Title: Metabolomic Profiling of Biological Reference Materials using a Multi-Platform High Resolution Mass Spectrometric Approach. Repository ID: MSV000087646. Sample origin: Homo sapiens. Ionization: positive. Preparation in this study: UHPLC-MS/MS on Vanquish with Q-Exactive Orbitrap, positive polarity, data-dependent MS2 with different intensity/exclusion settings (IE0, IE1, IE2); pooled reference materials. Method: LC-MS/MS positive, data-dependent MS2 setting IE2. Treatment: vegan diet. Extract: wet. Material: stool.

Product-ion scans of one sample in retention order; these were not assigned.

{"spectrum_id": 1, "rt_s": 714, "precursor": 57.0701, "moz": [53.0026], "abundance": [100]}

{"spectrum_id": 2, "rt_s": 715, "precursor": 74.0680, "moz": [50.0329,56.0497,56.0578,57.0335,59.5214,60.0217,60.5198,68.5263,69.5250,71.0290,71.0935,72.0278,74.0679], "abundance": [5,22,100,9,30,13,8,30,7,14,6,8,23]}

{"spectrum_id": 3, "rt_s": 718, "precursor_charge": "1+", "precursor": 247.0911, "moz": [54.9955,133.1007,135.0805,187.1481,192.0414,201.0898,201.1104,201.1274,201.1622,229.0827,229.1206,229.1578,237.1077,247.0916], "abundance": [1,2,2,3,2,2,2,1,2,2,3,3,2,100]}

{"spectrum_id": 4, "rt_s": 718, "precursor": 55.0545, "moz": [53.0025,53.0389,55.0545], "abundance": [20,38,100]}

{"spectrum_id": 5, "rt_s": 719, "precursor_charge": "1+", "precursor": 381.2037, "moz": [99.0435,126.0907,138.0913,147.1166,148.0754,155.0696,273.1591,283.2400,289.1541,319.1861,331.1644,349.1733,363.1761,363.2180], "abundance": [5,8,4,4,22,12,46,8,100,7,30,10,11,4]}

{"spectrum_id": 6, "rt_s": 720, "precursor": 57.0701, "moz": [53.0025], "abundance": [100]}

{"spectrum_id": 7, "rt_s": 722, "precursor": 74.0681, "moz": [56.0497,56.0578,57.0337,59.5213,60.0216,60.5202,68.5264,69.5255,71.0289,74.0680], "abundance": [28,100,19,22,7,6,29,7,26,23]}

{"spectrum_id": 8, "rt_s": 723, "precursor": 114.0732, "moz": [68.0496,71.0290,72.0807,72.9370,73.0467,80.0342,90.9475,91.0008,91.0572,108.9580], "abundance": [4,28,10,75,25,10,48,5,100,12]}

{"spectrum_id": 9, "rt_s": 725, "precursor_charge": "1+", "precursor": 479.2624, "moz": [99.0439,109.0644,113.0592,119.0851,126.0913,133.1008,147.1161,161.1313,185.1316,187.1474,199.1481,227.1423,247.1329,265.1430,285.1836,299.1994,303.1950,311.2335,313.2152,323.2010,337.2180,341.2108,355.2257,359.2212,365.2109,373.2365,383.2210,397.2352,401.2337,407.2206,419.2417,425.2314,433.2562,443.2406,461.2512,479.2585], "abundance": [36,6,6,6,5,6,5,6,5,6,5,5,5,5,5,5,30,5,6,7,7,14,19,24,7,7,33,7,23,5,53,14,15,7,99,100]}

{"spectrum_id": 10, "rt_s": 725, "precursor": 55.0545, "moz": [53.0025,53.0388,55.0545], "abundance": [17,35,100]}

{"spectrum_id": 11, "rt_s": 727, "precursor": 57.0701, "moz": [53.0025], "abundance": [100]}

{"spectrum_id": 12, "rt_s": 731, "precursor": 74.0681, "moz": [56.0498,56.0578,57.0337,59.5213,60.0215,64.0081,68.5264,69.5252,71.0291,72.0279,74.0680], "abundance": [34,100,21,47,9,5,22,9,28,8,22]}

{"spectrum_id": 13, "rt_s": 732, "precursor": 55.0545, "moz": [53.0025,53.0389,55.0545], "abundance": [20,40,100]}

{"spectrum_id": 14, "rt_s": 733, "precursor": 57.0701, "moz": [53.0025], "abundance": [100]}

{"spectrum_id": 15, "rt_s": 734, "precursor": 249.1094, "moz": [81.0698,84.0809,93.0697,95.0492,95.0853,107.0849,109.1014,119.0858,121.1009,133.1011,135.0800,135.1164,143.0858,161.0956,161.1318,168.0611,175.1115,185.1321,203.1426,203.1773,205.1199,221.1528,231.1373,231.1747,249.1091], "abundance": [6,3,5,4,9,6,4,7,10,5,4,6,5,5,7,4,5,6,7,4,10,9,9,7,100]}

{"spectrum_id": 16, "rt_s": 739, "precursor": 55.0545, "moz": [51.0232,53.0025,53.0389,55.0545], "abundance": [2,19,36,100]}

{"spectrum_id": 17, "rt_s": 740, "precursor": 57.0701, "moz": [53.0025], "abundance": [100]}

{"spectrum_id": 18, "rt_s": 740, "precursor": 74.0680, "moz": [56.0497,56.0578,57.0337,59.5213,60.5199,63.2170,68.5262,71.0292,72.0277], "abundance": [26,100,13,39,14,6,31,12,8]}

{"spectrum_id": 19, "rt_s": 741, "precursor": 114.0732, "moz": [68.0495,71.0290,72.0807,72.9370,73.0467,80.0344,90.9475,91.0572,108.9582], "abundance": [5,27,10,71,23,10,47,100,12]}

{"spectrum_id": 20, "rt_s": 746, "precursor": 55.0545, "moz": [53.0025,53.0389,55.0545], "abundance": [16,33,100]}

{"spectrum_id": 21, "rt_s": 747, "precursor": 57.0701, "moz": [53.0025], "abundance": [100]}

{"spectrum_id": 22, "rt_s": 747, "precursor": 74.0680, "moz": [56.0498,56.0578,56.6128,57.0337,59.5213,60.5199,68.5264,69.5252,71.0291], "abundance": [21,100,7,11,38,8,26,10,31]}

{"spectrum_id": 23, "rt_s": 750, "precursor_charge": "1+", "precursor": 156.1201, "moz": [72.9370,77.0416,93.0364,96.0525,105.0729,110.0600,113.9636,133.1040,138.0917], "abundance": [5,9,6,10,100,4,6,36,5]}

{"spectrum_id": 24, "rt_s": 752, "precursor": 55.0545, "moz": [51.0232,53.0025,53.0389,55.0545], "abundance": [2,19,37,100]}

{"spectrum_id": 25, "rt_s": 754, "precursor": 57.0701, "moz": [53.0025], "abundance": [100]}

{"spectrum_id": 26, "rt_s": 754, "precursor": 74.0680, "moz": [56.0498,56.0578,57.0336,57.0447,59.5213,60.5202,68.5264,71.0290,74.0681], "abundance": [28,100,20,5,35,7,26,27,24]}

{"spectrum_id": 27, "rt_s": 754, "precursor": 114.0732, "moz": [68.0495,71.0290,72.0807,72.9371,73.0468,80.0343,90.9476,91.0008,91.0573,108.9580,114.0735], "abundance": [5,40,10,68,22,22,47,6,100,13,4]}

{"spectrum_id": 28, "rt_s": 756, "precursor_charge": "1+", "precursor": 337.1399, "moz": [77.0830,83.0492,92.0812,95.0854,107.0855,123.1155,126.0909,133.1007,173.0568,209.1327,227.1426,301.1813,301.2144,319.1562,319.2417], "abundance": [36,42,61,43,57,42,52,55,85,53,48,67,53,58,100]}

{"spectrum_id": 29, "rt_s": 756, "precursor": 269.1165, "moz": [107.0489,121.0646,175.0751,227.1061,251.1061,269.1143], "abundance": [3,6,61,3,46,100]}

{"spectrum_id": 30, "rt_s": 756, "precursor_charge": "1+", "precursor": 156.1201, "moz": [69.0700,77.0416,93.0367,95.0491,96.0523,105.0728,110.0598,133.1042], "abundance": [6,9,7,5,9,100,4,33]}

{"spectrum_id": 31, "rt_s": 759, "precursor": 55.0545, "moz": [53.0025,53.0389,55.0545], "abundance": [18,38,100]}

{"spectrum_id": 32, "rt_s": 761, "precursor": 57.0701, "moz": [53.0025], "abundance": [100]}

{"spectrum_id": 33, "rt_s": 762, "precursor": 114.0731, "moz": [71.0290,72.0807,72.9370,73.0467,80.0343,90.9475,91.0010,91.0572,108.9581], "abundance": [43,11,67,25,24,46,6,100,11]}

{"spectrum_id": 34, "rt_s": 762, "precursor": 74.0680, "moz": [56.0198,56.0498,56.0579,57.0337,59.5214,59.9611,60.0217,66.0219,68.5264,71.0291], "abundance": [5,33,100,17,38,6,8,6,17,22]}

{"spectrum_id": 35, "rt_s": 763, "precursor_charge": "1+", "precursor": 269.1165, "moz": [67.0541,81.0695,107.0488,121.0643,123.1148,144.8512,159.1156,175.0751,205.1199,251.1060,251.1764,269.1148], "abundance": [3,4,4,5,2,2,2,55,2,40,2,100]}

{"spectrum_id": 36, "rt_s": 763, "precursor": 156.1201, "moz": [69.0701,77.0416,95.0855,96.0524,105.0729,123.0831,133.1041], "abundance": [4,7,4,11,100,5,41]}

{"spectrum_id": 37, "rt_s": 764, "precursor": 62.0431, "moz": [55.7503,57.5252,62.0432], "abundance": [5,5,100]}

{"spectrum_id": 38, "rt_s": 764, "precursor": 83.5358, "moz": [55.0545,56.0497,60.9955,72.0279], "abundance": [100,99,21,55]}

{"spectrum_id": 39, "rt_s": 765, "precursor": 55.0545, "moz": [53.0025,53.0389,55.0545], "abundance": [18,38,100]}

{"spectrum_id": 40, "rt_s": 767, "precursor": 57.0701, "moz": [53.0025], "abundance": [100]}
